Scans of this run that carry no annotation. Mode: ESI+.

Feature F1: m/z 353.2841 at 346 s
ProductMz | Abundance
--- | ---
353.2798 | 100
351.2503 | 7
311.1914 | 7
113.0815 | 6
284.2256 | 6
99.0648 | 5
351.1289 | 5
230.1346 | 4
312.3234 | 4
296.2827 | 3
331.2670 | 3
331.3025 | 3
351.1834 | 3
285.0028 | 3

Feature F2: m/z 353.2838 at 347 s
ProductMz | Abundance
--- | ---
331.2964 | 100
250.2510 | 56
225.2132 | 54
219.8910 | 53
335.3030 | 50
143.0946 | 47
128.0935 | 43
313.2836 | 43
111.0617 | 40
231.2036 | 40
351.2964 | 37
351.1824 | 27

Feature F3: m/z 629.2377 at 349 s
ProductMz | Abundance
--- | ---
331.1022 | 100
629.2382 | 57
343.1014 | 26
332.1037 | 17
299.1088 | 6
371.1091 | 5
299.2574 | 4
607.4629 | 4
90.9655 | 4
261.7133 | 4
624.8703 | 4
155.0117 | 4
208.0397 | 3
157.0218 | 3
166.9978 | 3
187.1510 | 3
344.0933 | 3
320.0968 | 3
626.2994 | 3
374.0950 | 3
626.8801 | 3
333.1120 | 3
595.3432 | 3
226.0421 | 3
281.0447 | 3
112.1210 | 3
171.1737 | 3
487.3837 | 3
574.1206 | 3
625.0375 | 3
609.4991 | 3
252.8612 | 2
241.0957 | 2
360.0377 | 2
429.1615 | 2
445.1306 | 2

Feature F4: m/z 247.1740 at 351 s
ProductMz | Abundance
--- | ---
124.0879 | 100
148.0839 | 15
165.1142 | 13
123.8541 | 11
247.1727 | 11
222.8739 | 10
189.1099 | 9
203.1407 | 8
149.0866 | 8
125.0885 | 6

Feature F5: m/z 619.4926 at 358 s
ProductMz | Abundance
--- | ---
619.4897 | 100
540.0060 | 41
617.4679 | 36
339.2551 | 22
477.9871 | 20
340.2465 | 10
558.0430 | 10
415.9740 | 10
373.9584 | 8
476.0061 | 7
256.8157 | 7
393.9762 | 7
455.9823 | 7
186.9655 | 7
337.2315 | 7
413.9744 | 6
235.2485 | 6
451.9608 | 6
225.9323 | 6
309.9483 | 6
331.9475 | 6
559.0167 | 6
210.9160 | 5
290.9301 | 5
342.8766 | 5
287.9422 | 5
391.9774 | 5
483.1231 | 5
565.4310 | 5
585.4362 | 5
226.9178 | 5
351.9580 | 5
207.9788 | 4
447.2648 | 4
478.9768 | 4
185.9497 | 4

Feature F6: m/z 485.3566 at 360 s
ProductMz | Abundance
--- | ---
485.3584 | 100
80.9510 | 15
136.1250 | 9
190.9074 | 9
119.9572 | 8
140.9024 | 8
418.0937 | 8
192.9431 | 8
226.8736 | 8
280.8519 | 8
436.7732 | 8
107.9631 | 7
321.1210 | 7
327.9780 | 7
95.0871 | 7
281.0077 | 7
426.1842 | 6
464.7750 | 6
295.0852 | 5
304.7979 | 5
330.2952 | 5
383.1969 | 5
421.8172 | 5
423.1363 | 5
176.9864 | 5
299.8438 | 5
479.4549 | 4

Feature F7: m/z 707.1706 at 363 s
ProductMz | Abundance
--- | ---
707.1714 | 100
432.1021 | 4
251.0089 | 4
429.0837 | 4
694.5100 | 4
647.5703 | 4
452.7299 | 3
578.0676 | 3
223.0661 | 3
705.4646 | 3
232.0626 | 3
644.0412 | 3
644.0024 | 3
371.1106 | 3
431.1001 | 3
608.4525 | 3
136.0443 | 3
340.7830 | 3
283.0491 | 3
359.0298 | 3
223.8827 | 3
126.0257 | 3
245.0540 | 3
296.1258 | 3
184.8908 | 2
256.8239 | 2
359.0598 | 2
467.7241 | 2
80.9497 | 2
373.8260 | 2
424.2585 | 2
427.2390 | 2
661.9736 | 2
682.9836 | 2
177.0270 | 2
361.0145 | 2

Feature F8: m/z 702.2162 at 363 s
ProductMz | Abundance
--- | ---
371.0983 | 100
355.0782 | 88
223.0619 | 73
429.0915 | 67
299.0608 | 62
297.0968 | 53
559.5295 | 51
281.0527 | 45
356.0618 | 42
445.1111 | 38
341.0215 | 34
446.1270 | 34
90.9779 | 29
300.0553 | 29
207.0326 | 29
355.7449 | 29
216.1125 | 27
282.0574 | 27
314.9234 | 27
372.1064 | 26
663.4589 | 25
190.9053 | 25
283.8421 | 25
465.3205 | 25
681.4193 | 25
117.9585 | 24
331.0958 | 23
343.0105 | 23
191.9066 | 23
283.0476 | 23
322.0001 | 23
583.5577 | 23
474.3040 | 22
669.1968 | 22
205.0161 | 21
221.0849 | 21

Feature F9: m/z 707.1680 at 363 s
ProductMz | Abundance
--- | ---
707.1671 | 100
371.1013 | 5
373.1013 | 4
223.0649 | 4
224.0618 | 3
372.1100 | 2
342.0196 | 2
394.8276 | 2
300.0556 | 1
485.9904 | 1
149.0483 | 1
225.0701 | 1
505.2798 | 1
403.1684 | 1
201.0186 | 1
705.0278 | 1
395.1445 | 1
406.3313 | 1
511.2836 | 1
530.6860 | 1
381.2995 | 1
644.7922 | 1
226.9511 | 1
238.8242 | 1
299.0640 | 1
636.9164 | 1
210.8854 | 1
216.9236 | 1
343.9831 | 1
359.0702 | 1
446.1218 | 1
480.3202 | 1
524.2213 | 1
529.7221 | 1
673.5458 | 1
678.6588 | 1

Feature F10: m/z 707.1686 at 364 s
ProductMz | Abundance
--- | ---
707.1705 | 100
371.1060 | 4
301.0790 | 2
357.0704 | 2
359.0276 | 2
373.0955 | 2
417.4024 | 2
286.0154 | 2
223.0685 | 2
583.4156 | 2
432.0850 | 2
225.0556 | 2
431.0817 | 1
208.0331 | 1
297.0848 | 1
295.9575 | 1
315.0955 | 1
140.0664 | 1
692.3476 | 1
704.7048 | 1
200.9560 | 1
283.0494 | 1
358.0550 | 1
446.1149 | 1
486.8247 | 1
644.0035 | 1
285.0087 | 1
300.1211 | 1
340.7933 | 1
356.0724 | 1
433.0844 | 1
447.1183 | 1
168.9829 | 1
704.2090 | 1
277.3355 | 1
502.7474 | 1

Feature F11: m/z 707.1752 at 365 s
ProductMz | Abundance
--- | ---
707.1675 | 100
357.0675 | 6
372.1051 | 5
219.1216 | 4
356.0772 | 4
305.7005 | 4
560.5553 | 4
644.0279 | 4
371.0979 | 4
373.0922 | 4
589.3861 | 4
430.0909 | 4
83.0621 | 4
493.0424 | 4
535.4312 | 4
588.9729 | 4
593.4037 | 4
209.0316 | 4
211.1517 | 3
529.3369 | 3
212.2698 | 3
382.7653 | 3
433.0809 | 3
703.9233 | 3
218.9862 | 3
313.2763 | 3
516.6079 | 3
705.5406 | 3
267.0016 | 3
432.0383 | 3
598.2985 | 3
258.1790 | 3
355.0616 | 3
261.1806 | 3
283.0489 | 3
361.0340 | 3

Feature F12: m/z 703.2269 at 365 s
ProductMz | Abundance
--- | ---
371.1076 | 100
372.1074 | 97
224.0602 | 96
445.1197 | 92
701.4885 | 86
356.0639 | 77
429.0890 | 67
384.7346 | 64
80.9504 | 53
357.0682 | 52
560.5156 | 49
388.7165 | 48
447.1322 | 48
318.8874 | 45
395.8090 | 45
392.3143 | 44
431.0821 | 44
640.5694 | 42
186.8843 | 41
198.8653 | 41
299.0611 | 41
341.0100 | 41
182.9627 | 38
404.6975 | 38
680.8254 | 38
475.3007 | 37
607.2087 | 37
430.0906 | 36
552.7213 | 36
686.6002 | 36
455.2576 | 34
603.7224 | 34
664.4050 | 34
374.0836 | 33
355.0602 | 32
534.4218 | 32

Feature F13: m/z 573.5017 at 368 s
ProductMz | Abundance
--- | ---
573.4952 | 100
288.2105 | 11
203.1769 | 10
457.3657 | 10
524.9746 | 10
313.3306 | 9
162.9098 | 9
286.8335 | 8
147.1117 | 8
353.0252 | 8
513.4038 | 8
332.8741 | 8
530.2994 | 8
531.7463 | 8
557.3241 | 7
234.8635 | 7
537.3856 | 7
547.3300 | 7
256.8209 | 7
519.5070 | 7
571.4808 | 7
188.0163 | 6
244.8400 | 6
515.3666 | 6
243.1576 | 6
287.2213 | 6
404.7705 | 6
533.1365 | 6
371.7806 | 6
556.8630 | 6
570.2917 | 6
571.2189 | 6
185.8914 | 5
242.8508 | 5
518.2783 | 5
302.8044 | 5

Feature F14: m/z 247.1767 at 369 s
ProductMz | Abundance
--- | ---
124.0868 | 100
165.1141 | 15
125.0908 | 13
165.1599 | 8
222.0896 | 7
206.0872 | 6
194.8735 | 6
148.0855 | 5
125.0736 | 5
218.0350 | 5
187.1069 | 4
235.8873 | 4

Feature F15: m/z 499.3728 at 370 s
ProductMz | Abundance
--- | ---
499.3713 | 100
284.8160 | 24
381.2910 | 18
383.2062 | 13
296.8546 | 12
481.3698 | 11
387.0083 | 11
476.4058 | 11
380.9612 | 9
462.4194 | 9
234.1657 | 8
497.2327 | 8
333.1991 | 8
441.3178 | 8
451.2566 | 8
281.2382 | 8
361.2894 | 8
225.9947 | 8
254.9809 | 8
80.9461 | 7
315.1935 | 7
335.0582 | 7
367.1842 | 6
333.0976 | 6
258.8177 | 6
496.3713 | 5

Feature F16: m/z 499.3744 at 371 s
ProductMz | Abundance
--- | ---
499.3753 | 100
441.3076 | 19
381.2959 | 13
288.7215 | 12
417.7384 | 11
367.9328 | 11
124.0852 | 11
168.0607 | 9
229.1161 | 9
284.8648 | 9
296.8726 | 9
216.9252 | 8
389.0270 | 8
236.1242 | 8
351.1617 | 8
430.6749 | 8
397.2030 | 8
453.3899 | 8
314.7910 | 7
408.9815 | 7
459.0219 | 7
497.0879 | 7
321.7951 | 7
382.9668 | 7
426.2621 | 7
476.4005 | 6
212.0030 | 6
223.1706 | 6
475.3641 | 5
347.8680 | 4

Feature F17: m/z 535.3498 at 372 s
ProductMz | Abundance
--- | ---
282.2793 | 100
299.3051 | 55
281.2932 | 33
283.2819 | 16
300.3116 | 7
499.3745 | 5
309.3213 | 3
533.3661 | 3
210.8888 | 3
213.0074 | 2
519.5282 | 2
532.6887 | 2
141.0930 | 2

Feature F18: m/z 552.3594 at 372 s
ProductMz | Abundance
--- | ---
550.6280 | 100
298.3414 | 7
282.2837 | 7
190.9002 | 6
437.2971 | 5
159.0156 | 5
435.2690 | 4
297.3242 | 4
299.2469 | 4
549.0471 | 4
219.0727 | 4
266.8502 | 4
501.4595 | 4
227.0588 | 4
314.3364 | 4
357.2187 | 4
407.2658 | 4
487.4512 | 4
550.4399 | 4
447.0062 | 4
132.9850 | 4
383.2875 | 4
485.0403 | 4
511.3332 | 4
487.7688 | 3
360.3332 | 3
507.7524 | 3
395.2506 | 3
281.1708 | 3
340.7765 | 3
519.4620 | 3
313.2759 | 3
517.4366 | 3
550.5107 | 3
497.2907 | 3
513.3156 | 3

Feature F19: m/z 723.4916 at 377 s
ProductMz | Abundance
--- | ---
685.4364 | 100
686.4380 | 32
663.4557 | 14
664.4537 | 10
687.4388 | 6
495.2701 | 6
552.3277 | 5
607.3293 | 4
685.3247 | 4
607.3866 | 3
184.0677 | 3
90.9832 | 3
683.8546 | 3
255.0966 | 3
380.2325 | 3
719.6173 | 3
608.4045 | 3
684.4901 | 3
125.1360 | 3
297.8224 | 3
433.7264 | 3
545.3230 | 3
558.2470 | 3
721.4746 | 3
551.3383 | 2
570.9733 | 2
346.8746 | 2
401.8235 | 2
370.3607 | 2
435.2287 | 2
534.1218 | 2
551.7486 | 2
565.7510 | 2
383.0045 | 2
430.8871 | 2
497.3705 | 2

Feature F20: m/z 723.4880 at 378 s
ProductMz | Abundance
--- | ---
685.4337 | 100
686.4382 | 20
663.4531 | 16
664.4661 | 6
687.4430 | 5
495.2665 | 5
607.3973 | 5
551.3225 | 3
439.2064 | 3
682.4296 | 3
608.3958 | 3
496.2703 | 3

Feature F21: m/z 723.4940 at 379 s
ProductMz | Abundance
--- | ---
685.4348 | 100
686.4399 | 32
663.4608 | 19
664.4560 | 8
551.3276 | 6
607.3899 | 5
495.2645 | 5
383.1370 | 3
608.4033 | 3
439.2026 | 3
496.2715 | 3
687.4456 | 3
685.2001 | 2
552.2975 | 2

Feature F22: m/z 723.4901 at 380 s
ProductMz | Abundance
--- | ---
685.4365 | 100
686.4396 | 33
663.4546 | 16
607.3927 | 11
664.4587 | 6
687.4444 | 6
551.3259 | 5
552.3281 | 4
383.1370 | 2
495.2599 | 2

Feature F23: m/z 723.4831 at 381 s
ProductMz | Abundance
--- | ---
685.4360 | 100
686.4409 | 32
663.4562 | 13
607.3930 | 8
552.3383 | 6
664.4608 | 5
495.2677 | 5
687.4346 | 4
551.3271 | 4
608.3918 | 4

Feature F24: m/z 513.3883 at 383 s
ProductMz | Abundance
--- | ---
513.3829 | 100
134.0202 | 14
283.2703 | 13
227.0202 | 12
286.8296 | 11
301.0800 | 11
306.8194 | 11
312.7704 | 11
474.2875 | 11
358.7633 | 10
397.1017 | 10
80.9482 | 9
285.8161 | 9
404.1365 | 9
184.8875 | 9
226.8752 | 9
353.7918 | 9
510.5671 | 9
380.8466 | 8
384.9301 | 8
245.8667 | 8
476.1988 | 8
254.2470 | 7
338.9968 | 7
177.0160 | 7
400.0489 | 7
497.2160 | 7
468.3057 | 6
437.8126 | 6
478.8154 | 6
352.8083 | 6
431.3579 | 6
478.4597 | 6

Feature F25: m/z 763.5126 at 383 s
ProductMz | Abundance
--- | ---
101.0717 | 100
559.5123 | 17
595.3233 | 14
759.5757 | 14
742.7897 | 12
102.0746 | 12
98.0731 | 11
742.7153 | 11
388.0526 | 10
533.7550 | 10
639.9475 | 10
480.9245 | 9
635.2695 | 9
501.1524 | 9
761.5854 | 9
392.7987 | 8
474.7510 | 8
743.0296 | 8
746.5870 | 8
608.4248 | 8
481.1935 | 7
189.2054 | 7
189.1500 | 7
283.8365 | 7
313.2655 | 7
682.8659 | 7
760.5822 | 7
258.8048 | 7
408.9484 | 7
466.8040 | 7
508.8611 | 7
672.5686 | 7
648.4402 | 6
689.1546 | 6
376.8442 | 6
471.6723 | 6

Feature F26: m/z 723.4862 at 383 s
ProductMz | Abundance
--- | ---
685.4365 | 100
686.4370 | 19
663.4634 | 11
607.3897 | 10
664.4602 | 9
495.2648 | 8
551.3238 | 6
552.3303 | 5
687.4506 | 4
496.2677 | 4
609.4031 | 2
665.4709 | 2

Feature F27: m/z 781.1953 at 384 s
ProductMz | Abundance
--- | ---
781.1881 | 100
225.0407 | 21
373.1013 | 16
372.1115 | 15
299.0845 | 14
184.0717 | 12
607.4451 | 12
645.3871 | 12
136.0410 | 11
300.0799 | 11
528.4380 | 11
256.8897 | 11
356.0526 | 11
445.1220 | 11
609.2878 | 11
663.4714 | 11
156.0471 | 11
260.8066 | 11
779.5807 | 11
441.2325 | 10
167.0559 | 10
299.0560 | 10
362.0204 | 10
488.7822 | 10
736.4372 | 10
444.0661 | 10
453.1454 | 10
533.4989 | 10
494.2127 | 9
168.0684 | 9
355.0713 | 9
682.3860 | 9
123.0850 | 9
611.9825 | 9
254.1022 | 8
495.2735 | 8

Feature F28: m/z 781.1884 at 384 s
ProductMz | Abundance
--- | ---
781.1898 | 100
372.1029 | 9
355.0711 | 7
124.0863 | 7
371.1029 | 6
447.1208 | 6
373.0952 | 5
342.7707 | 5
356.0875 | 5
299.0666 | 4
300.0722 | 4
359.0266 | 4
282.0533 | 4
429.0903 | 4
123.0934 | 3
223.0667 | 3
281.0450 | 3
445.1230 | 3
224.0637 | 3
342.0177 | 3
357.0695 | 3
297.0846 | 3
358.0680 | 3
469.9890 | 3
431.0986 | 3
321.3574 | 3
398.7462 | 3
251.9564 | 3
454.7676 | 2
742.1311 | 2
375.1008 | 2
226.0604 | 2
284.0302 | 2
345.8247 | 2
520.1446 | 2
476.0544 | 2

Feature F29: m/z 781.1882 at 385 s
ProductMz | Abundance
--- | ---
781.1857 | 100
356.0738 | 8
371.1026 | 7
355.0714 | 6
373.1000 | 5
223.0638 | 5
357.0720 | 5
372.1026 | 4
430.0811 | 3
447.1083 | 3
299.0613 | 3
282.0523 | 3
286.0016 | 2
225.0466 | 2
445.1191 | 2
504.1090 | 2
559.5324 | 2
446.1245 | 2
505.1226 | 2
124.0868 | 2
223.8784 | 1
267.9944 | 1
503.1053 | 1
116.1152 | 1
449.1189 | 1
731.6417 | 1
208.0334 | 1
225.0805 | 1
429.0990 | 1
770.0758 | 1
215.0859 | 1
359.0302 | 1
615.8141 | 1
392.0149 | 1
224.0660 | 1
351.0001 | 1

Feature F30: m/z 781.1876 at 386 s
ProductMz | Abundance
--- | ---
781.1905 | 100
373.0957 | 11
371.1081 | 5
300.0608 | 5
372.1018 | 5
431.0872 | 5
446.1143 | 4
356.0698 | 4
283.0513 | 4
447.1154 | 4
223.0605 | 4
298.0830 | 4
297.0840 | 4
285.0060 | 4
299.1436 | 3
343.0130 | 3
374.0982 | 3
505.1028 | 3
282.0580 | 3
445.1208 | 3
355.0643 | 3
409.1911 | 2
448.1311 | 2
384.7370 | 2
357.0710 | 2
733.3361 | 2
432.0818 | 2
269.9934 | 2
779.2194 | 2
370.2582 | 2
115.0848 | 2
779.5566 | 2
149.0440 | 2
242.8469 | 2
361.0301 | 2
465.7599 | 2

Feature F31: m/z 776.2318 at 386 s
ProductMz | Abundance
--- | ---
355.0723 | 100
371.0985 | 69
429.0903 | 30
299.0652 | 26
356.0662 | 25
503.1034 | 23
445.1204 | 23
297.0767 | 20
430.0903 | 19
285.0066 | 19
223.0613 | 18
519.1461 | 17
372.1006 | 16
373.1033 | 16
267.9915 | 15
281.0487 | 15
358.0642 | 12
373.0782 | 12
440.2322 | 12
224.0670 | 11
504.1340 | 11
342.0219 | 10
590.3931 | 10
772.6453 | 10
341.0133 | 9
446.1237 | 9
415.0447 | 9
277.0381 | 9
649.5701 | 9
450.3019 | 8
521.1698 | 8
149.0417 | 8
167.0531 | 8
334.8895 | 8
364.8888 | 8
365.0250 | 8

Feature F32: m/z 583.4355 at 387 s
ProductMz | Abundance
--- | ---
299.1431 | 100
583.4275 | 26
581.5692 | 17
288.8372 | 14
563.5536 | 13
300.1376 | 13
107.9703 | 11
80.9476 | 11
283.1128 | 11
82.9486 | 11
196.9130 | 10
483.8218 | 10
191.8926 | 10
517.4819 | 10
89.0566 | 9
115.9642 | 9
369.7987 | 9
322.8010 | 9
307.3060 | 8
381.3167 | 8
196.8059 | 8
263.1485 | 8
563.4997 | 7
564.4995 | 7
326.3012 | 7
282.2775 | 7
322.9674 | 7
304.9763 | 7
467.2349 | 7
541.5216 | 7
285.0891 | 6
325.3265 | 6
299.3065 | 6
446.9437 | 6
453.3035 | 6
225.1008 | 5

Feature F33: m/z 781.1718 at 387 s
ProductMz | Abundance
--- | ---
779.5529 | 100
355.0763 | 93
766.2559 | 93
447.1069 | 89
778.5546 | 82
223.0553 | 80
254.8299 | 79
357.0678 | 77
281.0441 | 75
247.0874 | 71
300.0501 | 71
446.1257 | 70
336.9341 | 66
457.4026 | 66
648.8092 | 64
372.1077 | 62
466.9158 | 62
594.9209 | 62
403.1288 | 61
427.2597 | 61
371.0693 | 59
616.3042 | 59
226.9503 | 57
664.4501 | 57
200.0135 | 55
412.9592 | 55
778.5997 | 55
184.0683 | 54
340.9328 | 54
570.8151 | 54
460.6791 | 52
778.3015 | 52
359.0346 | 48
484.6974 | 48
269.0362 | 46
333.0727 | 46

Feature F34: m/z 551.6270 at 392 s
ProductMz | Abundance
--- | ---
551.6314 | 100
264.8584 | 14
215.0179 | 13
107.9710 | 11
477.0975 | 10
313.1791 | 10
327.8330 | 9
549.1226 | 9
329.2425 | 8
123.1211 | 8
80.9481 | 8
165.9255 | 8
517.4873 | 8
343.2247 | 7
384.1400 | 7
385.2408 | 7
190.9036 | 7
332.0029 | 6
315.2002 | 6
508.7115 | 6
455.4617 | 6
265.0368 | 5
370.7671 | 5
490.9823 | 5
427.3028 | 5
362.8199 | 5
212.8177 | 5
409.4017 | 4
518.4822 | 4

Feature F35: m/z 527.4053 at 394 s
ProductMz | Abundance
--- | ---
527.4080 | 100
89.0613 | 14
190.8972 | 13
525.4232 | 11
370.8744 | 11
331.1850 | 11
420.7081 | 11
210.9109 | 10
467.3301 | 10
373.9451 | 10
443.7570 | 10
525.5168 | 10
167.9241 | 9
374.9205 | 9
446.9814 | 9
299.1360 | 8
353.2291 | 8
524.3546 | 8
198.8636 | 8
470.0762 | 8
465.2840 | 7
525.2409 | 7
525.3273 | 7
391.1971 | 7
264.8425 | 7
489.4644 | 6
510.4280 | 6
351.1954 | 6
191.8969 | 6
524.5263 | 5

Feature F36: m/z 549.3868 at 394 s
ProductMz | Abundance
--- | ---
549.3873 | 100
437.2377 | 48
258.9113 | 46
547.3509 | 42
298.3441 | 42
546.5447 | 38
237.1075 | 37
313.2829 | 37
504.9432 | 32
290.9827 | 31
519.0112 | 31
190.9082 | 30
547.4633 | 29
191.9024 | 28
213.0062 | 28
273.1039 | 28
382.9658 | 28
339.1400 | 25
345.0482 | 25
470.3165 | 25
491.4212 | 21
545.9613 | 21
208.8722 | 20
282.2845 | 20
283.8270 | 20
359.7941 | 20
546.3947 | 19
473.9938 | 18
546.9075 | 18

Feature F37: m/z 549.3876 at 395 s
ProductMz | Abundance
--- | ---
549.3902 | 100
547.4657 | 27
547.0194 | 17
80.9499 | 17
494.0433 | 16
286.9010 | 15
313.1678 | 14
399.3213 | 14
546.4425 | 14
242.9448 | 14
190.8994 | 13
251.1338 | 13
256.8915 | 13
115.0236 | 13
315.8327 | 13
394.8980 | 13
419.1678 | 13
95.0486 | 12
256.8052 | 12
316.8834 | 12
302.7940 | 12
356.0312 | 12
275.1582 | 12
485.4016 | 12
546.5477 | 11
197.9234 | 11
331.2132 | 11
532.4550 | 10
296.2491 | 10
490.9837 | 10
196.8653 | 10
380.2054 | 10
324.0386 | 8
543.9731 | 8
206.8900 | 8
196.0071 | 8

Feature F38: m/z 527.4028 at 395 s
ProductMz | Abundance
--- | ---
527.4011 | 100
525.4426 | 28
439.3091 | 9
183.0625 | 8
378.9509 | 8
133.9831 | 8
80.9467 | 7
272.9678 | 7
303.8634 | 7
227.0855 | 6
198.0910 | 6
288.1045 | 6
471.3474 | 6
270.8655 | 5
233.8880 | 5
167.9304 | 5
525.3081 | 5
409.2414 | 5
524.6296 | 5
291.8596 | 4
514.0290 | 4
487.3464 | 4

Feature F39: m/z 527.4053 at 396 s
ProductMz | Abundance
--- | ---
527.4038 | 100
190.8989 | 18
408.1075 | 12
300.8126 | 11
367.1762 | 11
198.8636 | 10
244.8730 | 10
299.1866 | 10
229.0588 | 10
507.4099 | 10
223.0318 | 9
304.9760 | 9
107.9657 | 9
145.9726 | 8
475.4282 | 8
446.7286 | 8
485.3218 | 8
223.0888 | 7
302.1324 | 7
254.8267 | 7
343.2312 | 6
421.0942 | 6
524.4555 | 6
403.1916 | 6
465.2380 | 5
268.3005 | 5
525.3871 | 5
414.8376 | 4
520.5359 | 4

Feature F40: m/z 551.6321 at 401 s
ProductMz | Abundance
--- | ---
551.6320 | 100
409.2554 | 13
256.8181 | 13
255.9678 | 10
80.9515 | 10
375.1282 | 9
549.3438 | 9
185.1553 | 8
226.9605 | 8
287.8332 | 8
528.9970 | 8
85.0679 | 8
511.2544 | 8
281.2388 | 7
311.2984 | 7
280.8736 | 7
344.7662 | 7
267.8384 | 7
286.9963 | 7
510.7362 | 6
548.6091 | 6
453.8587 | 6
454.3745 | 6
549.5436 | 6
548.4186 | 6
411.1285 | 5
265.1430 | 5
281.2980 | 5
367.1479 | 5
101.0654 | 5
514.9966 | 5
419.7386 | 5
461.8527 | 4
305.1314 | 4

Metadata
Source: Homo sapiens
Mass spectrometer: maXis
Preparation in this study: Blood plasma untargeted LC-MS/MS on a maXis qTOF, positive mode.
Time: 240 min after dosing
Treatment: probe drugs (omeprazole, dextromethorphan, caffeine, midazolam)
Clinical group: after antibiotics
Method: LC-MS/MS positive mode maXis
Material: blood plasma
Study: INN - Drug Metabolism Blood
Accession: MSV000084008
